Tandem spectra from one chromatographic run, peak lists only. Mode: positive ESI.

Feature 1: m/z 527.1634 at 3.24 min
91.053|50
95.047|59
107.048|51
110.037|49
125.056|52
137.095|56
153.054|120
154.060|90
155.066|54
181.049|999
182.052|55
185.081|335
186.081|88
199.061|81
225.112|45
275.092|47
343.100|252
344.107|93

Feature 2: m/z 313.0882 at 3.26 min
105.032|447
127.043|109
149.059|999
150.061|257
151.039|918
163.110|109
169.047|167
181.120|144
205.061|109
209.110|124
238.098|124
257.185|117
261.184|124
279.133|338
280.154|167
295.079|338
297.147|257
311.177|167

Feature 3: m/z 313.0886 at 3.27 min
105.033|248
106.033|139
125.101|109
149.059|999
150.066|109
151.041|323
152.054|105
169.055|105
175.109|105
189.073|151
193.159|109
215.105|130
253.073|134
265.056|109
271.268|109
273.091|113
296.080|126
311.189|160

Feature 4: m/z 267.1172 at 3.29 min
99.051|66
105.070|63
107.090|61
111.080|87
133.099|61
149.059|63
159.117|61
178.066|71
191.110|82
194.024|63
195.095|94
199.066|63
211.060|96
231.132|92
245.048|113
265.103|103
265.137|71
267.119|999

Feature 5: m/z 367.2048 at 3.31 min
103.053|32
135.081|31
150.104|35
167.067|56
195.099|67
209.094|32
215.091|35
247.130|67
251.124|193
252.129|99
304.127|32
309.165|193
331.113|39
341.134|35
349.199|52
365.134|999
365.193|200
367.208|359

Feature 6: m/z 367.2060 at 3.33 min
133.060|40
141.115|41
153.068|41
195.097|53
223.128|47
233.127|43
243.096|43
251.123|368
252.126|73
276.096|44
291.156|82
293.191|39
309.163|159
310.169|92
313.145|44
365.135|999
365.193|209
367.208|585

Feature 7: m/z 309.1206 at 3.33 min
131.086|122
154.063|82
157.104|105
182.076|97
187.114|75
195.095|107
206.081|142
207.067|132
208.097|100
219.086|95
223.084|92
225.110|102
234.076|92
273.185|87
293.174|100
293.204|179
307.190|85
309.122|999

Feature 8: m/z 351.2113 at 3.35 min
95.049|58
171.116|60
179.790|60
182.058|58
209.155|65
217.131|63
227.143|72
235.094|152
236.096|145
277.105|92
293.134|80
304.085|77
309.123|82
331.131|58
333.199|75
349.164|101
349.199|154
351.213|999

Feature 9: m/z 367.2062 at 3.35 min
138.097|39
184.089|39
185.110|67
208.144|39
233.111|42
250.134|44
251.124|238
252.126|58
269.095|42
291.155|48
293.126|51
309.163|112
349.077|41
349.211|58
352.178|51
365.135|999
365.191|231
367.207|505

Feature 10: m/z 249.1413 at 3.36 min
115.053|67
130.038|91
133.106|58
153.048|58
153.083|54
159.046|56
160.053|58
160.985|56
165.130|54
168.110|60
169.060|51
173.075|67
178.019|56
217.078|60
227.101|56
228.851|58
247.133|134
249.145|999

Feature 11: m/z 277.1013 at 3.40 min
119.084|74
126.052|63
130.829|68
145.073|71
149.024|171
163.070|60
164.110|60
173.124|66
180.070|71
181.096|60
202.111|60
218.084|66
228.070|88
232.090|77
235.086|108
239.108|77
249.072|63
277.104|999

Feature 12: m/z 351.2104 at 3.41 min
107.092|67
111.076|62
135.079|64
155.069|62
173.093|67
186.126|74
195.101|64
210.076|74
223.137|64
235.091|74
251.144|80
267.171|72
278.189|69
307.143|85
349.109|77
349.139|67
349.195|187
351.213|999

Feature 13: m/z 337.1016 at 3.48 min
112.087|40
121.060|35
133.099|42
143.121|35
149.094|35
155.067|38
163.133|35
189.121|40
197.105|45
218.072|37
259.099|46
261.157|45
265.169|38
283.040|43
286.156|38
303.171|37
335.181|239
337.105|999

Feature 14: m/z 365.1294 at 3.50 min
107.020|423
109.101|610
125.059|847
132.041|406
147.111|440
163.075|406
167.065|644
181.091|423
183.099|610
204.117|406
207.091|711
223.131|745
243.100|677
267.127|474
303.178|406
349.202|576
363.178|999
363.210|813

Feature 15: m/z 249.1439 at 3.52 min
108.090|70
128.062|76
134.101|64
149.092|64
151.060|73
159.093|89
172.067|70
173.009|64
191.103|70
203.005|67
213.104|125
215.088|73
216.139|70
232.102|70
236.117|67
247.087|131
247.130|79
249.145|999

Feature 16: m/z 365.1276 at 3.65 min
99.044|999
125.096|760
133.096|500
155.067|500
155.104|640
163.073|500
165.094|640
167.108|500
191.053|640
193.118|679
203.124|899
209.116|700
215.067|560
217.145|859
219.129|520
225.107|520
290.143|599
363.180|859

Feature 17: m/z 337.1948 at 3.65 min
107.047|93
111.083|93
124.987|97
127.058|105
145.065|177
150.060|93
163.071|93
201.071|101
229.200|110
234.997|105
251.095|101
267.073|97
275.201|101
300.187|93
317.210|110
335.182|459
335.225|93
337.196|999

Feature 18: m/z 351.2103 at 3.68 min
129.023|28
153.093|23
161.093|28
175.076|23
182.128|24
191.117|26
193.123|28
195.099|29
201.100|24
225.074|36
233.111|28
251.164|26
286.079|24
314.191|24
327.174|23
335.220|42
349.197|198
351.212|999

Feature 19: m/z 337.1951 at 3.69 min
99.042|79
119.084|132
153.088|82
163.073|82
191.111|79
219.111|90
221.107|93
222.095|104
223.101|111
235.130|93
237.163|93
239.240|90
247.077|82
281.144|86
317.210|86
319.189|147
335.181|365
337.198|999

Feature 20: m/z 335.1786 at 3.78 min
122.062|131
123.077|101
149.058|202
150.063|228
153.078|101
167.065|105
169.088|122
183.103|97
223.056|105
235.107|118
235.195|101
262.190|97
269.140|110
284.169|105
291.108|139
333.175|122
333.202|143
335.183|999

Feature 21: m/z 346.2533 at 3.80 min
105.032|353
106.036|118
121.099|154
125.061|207
127.111|191
163.074|211
164.076|321
165.128|158
193.159|191
194.160|158
209.157|150
211.168|573
257.187|158
275.202|235
293.209|548
294.216|158
311.220|999
312.216|195

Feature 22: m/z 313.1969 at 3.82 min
105.032|573
121.099|154
125.059|161
127.113|211
149.059|999
150.066|205
155.107|251
177.127|174
181.121|141
189.123|198
193.161|352
209.116|442
211.168|205
235.173|124
276.203|205
293.210|208
295.187|241
311.222|134

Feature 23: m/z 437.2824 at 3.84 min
129.068|67
163.075|65
195.139|65
197.041|65
238.107|75
241.107|83
241.129|67
265.192|73
282.078|67
297.064|67
319.225|73
335.112|70
337.106|70
338.161|75
434.219|78
435.237|450
435.264|197
437.285|999

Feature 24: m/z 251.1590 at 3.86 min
97.068|43
105.031|83
105.071|39
106.039|47
123.081|50
133.062|39
153.090|41
155.101|54
167.106|39
193.124|39
215.030|37
215.149|47
233.149|74
233.196|49
235.131|41
249.070|47
249.144|202
251.160|999

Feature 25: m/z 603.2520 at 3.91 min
105.039|54
146.095|52
147.082|52
151.073|71
261.114|185
265.093|75
285.155|52
292.184|54
351.130|52
355.106|54
365.136|999
366.137|127
367.175|73
377.187|73
385.123|62
387.142|118
438.531|56
485.765|52

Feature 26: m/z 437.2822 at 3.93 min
101.071|81
133.100|81
147.038|84
221.077|78
223.062|84
248.060|81
253.143|87
279.101|87
296.088|81
325.110|84
343.207|78
369.096|84
401.160|81
401.244|78
419.262|94
435.231|323
435.266|323
437.286|999

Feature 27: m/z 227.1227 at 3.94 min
105.035|136
125.090|54
149.059|372
149.092|80
150.063|80
151.108|122
155.108|64
181.101|54
181.945|76
195.095|54
199.098|60
207.093|56
207.137|103
209.117|68
209.158|136
211.093|76
225.145|111
227.124|999

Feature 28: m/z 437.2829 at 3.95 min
123.080|63
131.011|61
159.116|58
179.036|71
193.087|66
227.122|97
227.149|73
243.162|58
259.103|61
321.179|58
325.139|61
373.290|71
386.273|63
419.258|61
422.326|83
435.231|227
435.268|280
437.287|999

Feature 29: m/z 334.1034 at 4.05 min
105.033|358
121.102|80
149.058|999
150.062|140
151.058|77
151.077|84
159.113|84
165.128|84
168.071|80
171.061|84
171.093|84
186.117|90
210.108|94
239.117|97
276.060|90
287.081|87
314.224|84
334.108|144

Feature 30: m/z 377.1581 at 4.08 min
105.033|72
160.994|34
178.999|64
209.069|31
258.100|999
259.102|105
277.075|76
295.084|76
296.094|30
313.091|64
314.099|36
333.206|30
341.195|31
375.182|34

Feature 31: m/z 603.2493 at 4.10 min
143.111|43
170.129|43
181.116|43
199.114|43
207.138|41
223.101|51
224.120|46
227.086|41
227.161|52
259.094|51
261.109|225
298.148|43
351.223|60
365.134|999
366.139|187
367.140|49
501.196|57
569.377|43

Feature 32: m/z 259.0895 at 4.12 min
105.031|48
109.100|58
112.110|46
113.057|42
163.045|50
163.075|62
163.111|48
176.075|42
181.117|41
185.157|41
194.085|41
202.127|42
207.101|54
208.118|46
209.169|52
223.175|42
257.182|46
259.093|999

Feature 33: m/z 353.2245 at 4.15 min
108.086|84
151.114|84
153.087|80
188.124|77
211.128|80
227.097|97
231.106|80
235.104|84
254.165|104
275.129|87
277.144|80
279.193|77
293.218|84
301.142|134
318.214|80
351.170|197
351.211|381
353.228|999

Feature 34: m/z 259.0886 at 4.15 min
105.032|530
106.037|693
109.101|449
125.090|449
125.127|469
129.088|449
133.094|449
141.080|490
164.079|550
182.068|469
187.062|632
195.048|469
204.145|469
220.094|510
221.159|490
225.148|999
227.113|490
240.130|510

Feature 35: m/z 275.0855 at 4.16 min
106.981|76
144.090|59
149.131|76
153.068|59
182.090|88
187.144|54
196.096|54
200.072|62
206.118|74
210.197|57
215.067|54
215.108|68
233.114|57
247.115|74
253.111|65
267.047|59
273.167|108
275.087|999

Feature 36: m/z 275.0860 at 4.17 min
109.070|62
119.084|101
123.081|54
135.046|57
139.080|54
145.099|62
151.114|59
185.137|70
191.141|59
193.073|62
197.133|57
199.145|59
224.105|59
228.099|57
233.041|72
259.201|72
263.079|59
275.088|999

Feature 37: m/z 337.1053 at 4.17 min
105.000|63
145.044|72
151.075|81
175.105|69
181.082|66
195.134|105
245.143|66
247.170|66
256.866|78
257.246|66
282.088|72
283.077|72
313.053|66
315.160|72
320.174|69
335.153|78
335.218|239
337.104|999

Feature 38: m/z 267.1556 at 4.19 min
105.041|61
111.073|57
125.058|55
125.099|57
137.094|73
163.095|61
167.080|66
175.094|64
183.100|64
191.103|116
209.116|121
214.141|68
231.130|112
247.171|57
249.153|148
258.123|64
265.141|89
267.155|999

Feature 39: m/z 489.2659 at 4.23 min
97.062|123
163.112|135
171.106|191
191.110|138
227.127|449
237.108|176
245.138|340
251.125|135
265.142|441
283.153|400
301.160|202
355.181|176
435.239|318
453.246|337
454.250|247
469.235|202
471.257|999
472.266|213

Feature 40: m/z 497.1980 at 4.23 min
113.074|32
115.079|35
125.093|38
133.099|56
137.059|31
163.111|56
219.087|47
259.093|999
260.096|161
261.107|214
262.109|47
329.194|32
397.291|43
445.248|36
479.334|41
495.248|50
495.279|32
497.198|128

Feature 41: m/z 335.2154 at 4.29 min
99.007|345
106.037|481
109.066|284
117.056|296
122.029|296
130.075|284
149.060|999
150.064|950
157.103|284
183.097|308
217.090|358
231.136|333
244.075|321
247.127|284
255.066|284
320.224|296
333.200|419
335.218|629

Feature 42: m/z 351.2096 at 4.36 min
101.057|50
121.062|50
133.101|53
151.111|57
201.094|60
207.138|60
212.089|69
233.133|60
251.121|69
258.127|57
272.254|50
295.066|55
324.177|66
333.200|57
335.226|57
349.157|64
349.198|105
351.211|999

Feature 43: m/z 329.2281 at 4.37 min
99.077|138
100.084|141
105.033|488
107.084|252
149.059|999
153.088|148
155.107|282
157.121|313
173.116|195
177.128|188
189.109|135
211.130|252
257.192|138
275.201|198
293.211|676
294.211|219
311.224|441
312.227|266

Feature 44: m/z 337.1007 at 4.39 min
140.078|36
149.100|39
151.109|36
152.068|36
184.105|39
232.126|44
253.149|39
267.161|37
275.164|45
277.185|39
279.154|37
301.184|37
317.148|37
318.217|36
322.223|42
334.213|40
335.184|102
337.103|999

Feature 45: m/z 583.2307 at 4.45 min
149.061|100
165.077|100
167.105|82
267.153|239
293.210|115
337.098|118
351.258|88
360.238|97
461.999|91
490.171|106
533.304|118
545.331|88
549.316|97
563.321|100
580.344|221
581.308|97
581.360|348
583.239|999

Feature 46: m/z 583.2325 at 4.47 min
143.090|94
159.116|88
247.125|77
261.108|108
265.084|77
267.156|208
345.175|77
347.183|114
422.253|80
523.204|114
532.333|94
545.380|80
549.332|91
580.346|180
581.228|106
581.281|140
581.358|234
583.239|999

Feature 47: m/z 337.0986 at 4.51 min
105.030|247
129.056|284
135.116|321
136.120|308
137.061|247
151.054|308
189.129|259
205.126|345
209.002|308
211.169|308
227.116|308
259.108|259
262.061|284
262.093|247
264.128|308
279.190|308
335.179|999
335.218|333

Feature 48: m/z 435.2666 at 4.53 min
105.071|75
110.974|81
125.099|81
143.085|78
160.985|66
161.134|72
221.065|69
227.128|222
229.141|185
230.142|72
240.127|66
245.140|280
399.233|170
401.274|72
402.292|75
418.268|81
433.250|95
435.271|999

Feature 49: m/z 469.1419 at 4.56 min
119.087|50
223.131|42
261.108|134
351.224|33
353.216|38
361.178|35
378.690|33
399.231|43
417.250|36
419.278|45
435.274|66
437.311|61
452.259|42
454.286|40
466.248|87
467.221|40
467.255|71
469.145|999

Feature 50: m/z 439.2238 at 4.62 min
119.091|49
124.994|62
125.098|92
127.110|52
152.117|58
191.104|56
203.047|56
207.098|62
257.086|52
261.106|60
265.172|99
281.133|58
385.232|73
393.174|56
436.274|187
437.187|77
437.254|195
439.228|999

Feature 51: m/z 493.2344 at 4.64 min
100.094|92
137.094|75
145.101|77
151.108|75
163.144|75
202.124|77
225.092|80
249.111|129
264.066|75
293.210|86
328.151|75
388.268|75
402.160|77
457.262|75
490.284|100
491.261|75
491.283|144
493.238|999

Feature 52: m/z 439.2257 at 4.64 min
119.091|126
123.081|183
139.070|64
147.077|67
151.072|67
169.130|62
191.081|62
229.064|67
259.086|62
288.204|62
311.237|64
354.102|67
379.244|67
419.239|64
421.246|92
436.268|97
437.275|89
439.228|999

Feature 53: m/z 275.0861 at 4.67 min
97.066|68
105.030|207
107.086|71
109.064|76
121.102|113
125.092|108
127.121|82
163.073|79
177.162|82
178.093|74
185.088|74
215.027|74
215.053|74
219.145|71
229.043|71
257.246|96
273.162|76
275.088|999

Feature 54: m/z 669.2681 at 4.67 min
95.047|170
105.031|154
105.069|109
125.059|255
139.078|206
149.096|154
193.079|113
227.147|142
233.075|109
285.212|113
288.171|133
296.061|121
353.195|332
387.211|113
443.764|113
533.195|117
666.379|109
669.272|999

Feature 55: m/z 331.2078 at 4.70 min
105.033|439
121.104|50
125.099|89
139.118|50
149.058|999
149.129|67
153.094|74
171.097|189
189.112|85
218.093|52
227.080|48
277.217|144
279.192|165
295.131|48
297.202|74
309.136|52
311.104|48
313.199|50

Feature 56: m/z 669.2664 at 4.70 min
117.068|109
135.074|149
141.069|116
183.113|119
187.111|122
300.669|93
320.858|103
326.193|139
337.109|99
351.207|146
529.245|99
536.170|93
541.717|103
635.398|99
665.407|106
666.414|99
667.353|122
669.271|999

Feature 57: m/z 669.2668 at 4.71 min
105.072|158
117.070|165
128.062|155
131.080|113
135.082|106
163.073|127
169.104|144
209.060|106
209.132|127
219.139|134
227.153|155
366.195|106
510.780|95
584.789|98
665.428|109
667.320|95
667.373|98
669.272|999

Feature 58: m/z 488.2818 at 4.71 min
93.070|142
107.085|152
125.093|113
163.111|85
213.150|80
227.125|999
228.128|111
229.138|93
245.138|358
246.138|90
261.109|80
283.153|293
284.162|100
315.199|72
453.247|682
454.251|232
455.257|155
471.351|82

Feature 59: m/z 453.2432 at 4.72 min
91.055|63
137.059|65
149.121|65
165.090|87
173.101|63
183.105|65
209.119|70
215.140|70
227.129|184
239.126|87
255.171|78
261.183|92
264.170|63
385.269|95
435.223|95
451.233|104
451.265|245
453.246|999

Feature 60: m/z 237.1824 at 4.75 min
105.031|400
109.066|86
123.048|86
127.109|209
128.119|79
135.113|75
145.105|82
151.110|127
155.108|150
161.092|79
163.074|999
165.097|86
175.108|92
179.079|82
183.143|92
193.983|99
218.178|82
237.181|86

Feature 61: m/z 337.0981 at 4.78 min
99.044|189
119.000|182
123.119|227
127.110|356
129.063|197
133.102|189
149.056|303
188.081|227
201.171|219
207.173|235
209.121|204
209.198|250
211.098|219
219.140|189
244.108|197
255.178|189
335.181|447
335.216|999

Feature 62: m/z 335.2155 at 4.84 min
95.045|30
105.032|89
106.040|32
123.039|60
149.059|159
150.063|146
179.107|34
209.069|44
221.089|37
231.161|32
241.058|34
253.177|36
277.227|36
280.233|33
281.250|36
319.192|43
333.203|62
335.218|999

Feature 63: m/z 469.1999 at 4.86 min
105.068|75
119.080|62
123.080|82
248.063|62
261.112|170
282.185|60
293.171|60
333.208|57
334.099|57
351.221|75
361.186|64
373.155|57
387.239|57
409.184|97
410.185|84
417.268|68
430.224|60
469.203|999

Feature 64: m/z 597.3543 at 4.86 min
105.031|109
109.065|68
121.095|106
163.074|234
191.108|68
199.050|84
233.160|112
245.190|71
274.157|71
311.139|76
342.066|68
352.190|82
357.729|71
523.262|68
541.264|76
594.363|79
595.336|210
597.362|999

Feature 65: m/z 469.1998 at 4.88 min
95.083|72
105.035|56
105.070|72
147.079|59
147.118|58
163.085|40
209.121|41
261.108|139
265.140|53
289.100|40
299.144|46
301.210|47
305.161|41
313.993|44
409.185|110
453.259|64
467.269|49
469.203|999

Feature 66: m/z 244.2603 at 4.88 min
149.092|133
155.062|67
157.011|76
161.139|67
176.970|63
185.115|73
189.113|76
202.105|79
205.129|73
211.164|67
213.970|67
217.119|70
221.015|70
224.130|70
229.175|67
235.095|79
237.129|86
244.262|999

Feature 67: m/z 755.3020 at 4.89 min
107.088|45
117.068|61
183.097|45
195.114|118
209.131|45
211.155|48
235.142|57
289.056|48
369.191|60
375.205|53
455.201|68
530.147|47
695.290|55
751.354|50
751.424|83
753.305|55
753.414|75
755.309|999

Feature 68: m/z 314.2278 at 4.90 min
104.059|85
105.034|366
105.071|79
125.059|154
149.058|999
150.063|151
169.083|123
183.101|107
195.100|132
196.104|88
210.131|85
241.194|95
251.198|123
261.187|135
277.186|88
279.197|189
280.193|120
297.208|110

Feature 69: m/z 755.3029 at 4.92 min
91.055|50
97.066|52
113.062|50
116.056|58
117.068|70
183.109|56
195.118|103
253.167|83
280.161|54
395.181|101
395.237|52
449.266|56
494.251|74
558.927|54
614.278|80
642.746|58
753.359|83
755.310|999

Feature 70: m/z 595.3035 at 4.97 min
143.105|128
163.070|125
191.109|93
223.137|81
227.127|107
279.155|87
313.180|99
333.179|84
334.236|90
365.140|93
387.184|81
519.381|90
542.343|90
557.345|81
579.369|93
592.328|151
593.329|308
595.309|999

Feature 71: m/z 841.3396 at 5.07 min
107.084|124
117.069|131
129.069|75
153.070|98
167.082|87
173.094|71
221.133|75
279.168|131
297.186|82
421.214|69
473.773|69
531.315|69
541.251|120
601.252|82
640.289|80
700.313|82
837.388|84
841.344|999

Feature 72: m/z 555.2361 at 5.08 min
93.069|62
109.099|99
117.097|67
131.086|102
135.085|67
142.074|65
183.135|81
213.159|88
228.172|62
261.105|90
367.263|78
495.219|76
518.328|81
519.319|95
521.349|72
553.264|65
553.304|102
555.240|999

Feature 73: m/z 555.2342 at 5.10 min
117.069|127
131.085|82
143.106|105
171.095|56
221.146|59
227.130|88
227.164|69
351.254|65
437.263|65
495.215|125
503.354|82
519.342|75
521.340|67
522.359|59
537.339|77
553.293|109
553.337|92
555.240|999

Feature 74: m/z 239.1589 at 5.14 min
101.946|53
105.032|436
106.034|55
107.088|60
111.046|65
111.077|51
123.080|58
139.078|60
148.055|53
160.071|60
163.075|999
164.077|94
165.121|65
166.996|53
183.095|60
196.972|58
205.078|72
239.161|400

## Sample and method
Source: Homo sapiens
Mass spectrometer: maXis
Run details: material: skin swab
Title: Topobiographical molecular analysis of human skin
